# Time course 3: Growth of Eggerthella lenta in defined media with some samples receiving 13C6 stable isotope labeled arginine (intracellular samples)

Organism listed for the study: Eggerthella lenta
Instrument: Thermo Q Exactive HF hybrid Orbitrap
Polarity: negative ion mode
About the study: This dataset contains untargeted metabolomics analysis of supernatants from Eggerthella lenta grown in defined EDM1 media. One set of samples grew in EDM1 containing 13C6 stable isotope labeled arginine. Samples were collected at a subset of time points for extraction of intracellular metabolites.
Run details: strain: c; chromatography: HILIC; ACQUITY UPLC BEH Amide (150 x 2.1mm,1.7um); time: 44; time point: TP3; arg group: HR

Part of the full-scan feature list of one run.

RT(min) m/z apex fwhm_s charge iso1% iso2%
1.34 101.934 6.8e4 11 - - -
1.34 411.855 6.7e4 6 - - -
1.34 341.898 6.3e4 4 - - -
1.34 231.885 6.1e4 6 - - -
1.34 384.935 5.5e4 4 - - -
1.34 485.842 4.3e4 5 - - -
1.34 197.808 3.9e4 3 - - -
1.34 353.840 3.9e4 3 - - -
1.34 262.912 3.3e4 6 - - -
1.34 165.056 3.2e4 12 - - -
1.34 157.931 3.1e4 15 - - -
1.34 214.926 2.9e4 8 - - -
1.34 192.933 2.8e4 36 - - -
1.34 337.833 2.6e4 8 - - -
1.34 430.863 2.6e4 8 - - -
1.35 112.648 1.2e5 5 - - -
1.35 238.858 1.1e5 10 - - -
1.35 328.904 2.9e4 5 - - -
1.35 275.824 2.9e4 5 - - -
1.35 407.169 2.5e4 8 - - -
1.35 314.880 2.4e4 4 - - -
1.35 142.929 2.1e4 9 - - -
1.36 273.827 3.4e4 6 - - -
1.37 333.839 1.2e5 10 - - -
1.37 227.072 4.2e4 6 - - -
1.38 201.113 1.8e5 3 - - -
1.38 75.009 3.1e4 50 - - -
1.38 283.856 3.0e4 8 - - -
1.38 145.931 2.3e4 5 - - -
1.38 291.899 1.9e4 4 - - -
1.39 377.034 3.0e4 11 - - -
1.39 237.903 2.6e4 6 - - -
1.39 173.104 2.1e4 8 - - -
1.39 181.051 2.0e4 4 - - -
1.39 157.872 1.6e4 13 - - -
1.40 197.963 1.7e5 11 - - -
1.40 104.035 4.5e4 24 - - -
1.40 248.887 3.7e4 10 - - -
1.40 103.976 2.9e4 5 - - -
1.40 148.044 2.3e4 59 - - -
1.40 101.981 2.1e4 5 - - -
1.40 131.091 2.1e4 4 - - -
1.40 148.943 2.1e4 24 - - -
1.40 141.031 1.9e4 34 - - -
1.40 215.093 1.8e4 5 - - -
1.40 134.895 1.7e4 18 - - -
1.40 405.029 1.7e4 3 - - -
1.40 122.025 1.3e4 26 - - -
1.41 190.883 3.6e4 7 - - -
1.41 146.908 2.8e4 7 - - -
1.41 212.021 2.6e4 7 - - -
1.41 350.868 2.1e4 21 - - -
1.41 118.927 1.9e4 20 - - -
1.41 201.077 1.9e4 6 - - -
1.41 335.862 1.8e4 4 - - -
1.41 257.140 1.6e4 6 - - -
1.42 226.145 3.6e4 3 - - -
1.42 102.933 2.2e4 3 - - -
1.42 467.803 1.3e4 8 - - -
1.45 172.040 9.2e4 5 - - -
1.45 117.056 5.5e4 6 - - -
1.45 163.025 3.1e4 4 - - -
1.45 117.039 2.8e4 7 - - -
1.45 231.918 2.1e4 34 - - -
1.45 190.937 1.9e4 19 - - -
1.45 118.030 1.9e4 57 - - -
1.45 143.071 1.6e4 6 - - -
1.45 257.857 1.6e4 15 - - -
1.45 164.035 1.5e4 12 - - -
1.45 136.040 1.5e4 9 - - -
1.46 100.953 2.3e4 6 - - -
1.46 146.945 1.7e4 8 - - -
1.46 199.098 1.6e4 13 - - -
1.46 237.930 1.3e4 11 - - -
1.47 127.040 6.5e4 4 - - -
1.47 231.944 1.6e4 9 - - -
1.49 152.986 1.3e5 9 - - -
1.49 215.869 6.9e4 57 - - -
1.49 348.860 3.9e4 23 - - -
1.49 340.855 2.6e4 34 - - -
1.49 188.888 2.1e4 23 - - -
1.49 154.015 1.8e4 6 - - -
1.49 102.933 1.8e4 4 - - -
1.49 218.974 1.6e4 4 - - -
1.49 118.005 1.3e4 18 - - -
1.50 157.051 8.7e4 4 - - -
1.50 225.897 6.0e4 37 - - -
1.50 318.044 4.4e4 6 - - -
1.50 161.885 3.6e4 52 - - -
1.50 231.995 3.3e4 26 - - -
1.50 243.124 1.6e4 10 - - -
1.50 93.035 1.5e4 10 - - -
1.50 112.004 1.4e4 12 - - -
1.50 240.028 1.4e4 5 - - -
1.50 113.061 1.3e4 4 - - -
1.51 182.046 1.1e5 4 - - -
1.51 349.867 1.1e5 39 - - -
1.51 205.035 4.8e4 7 - - -
1.51 267.047 4.1e4 6 - - -
1.51 319.028 3.6e4 7 - - -
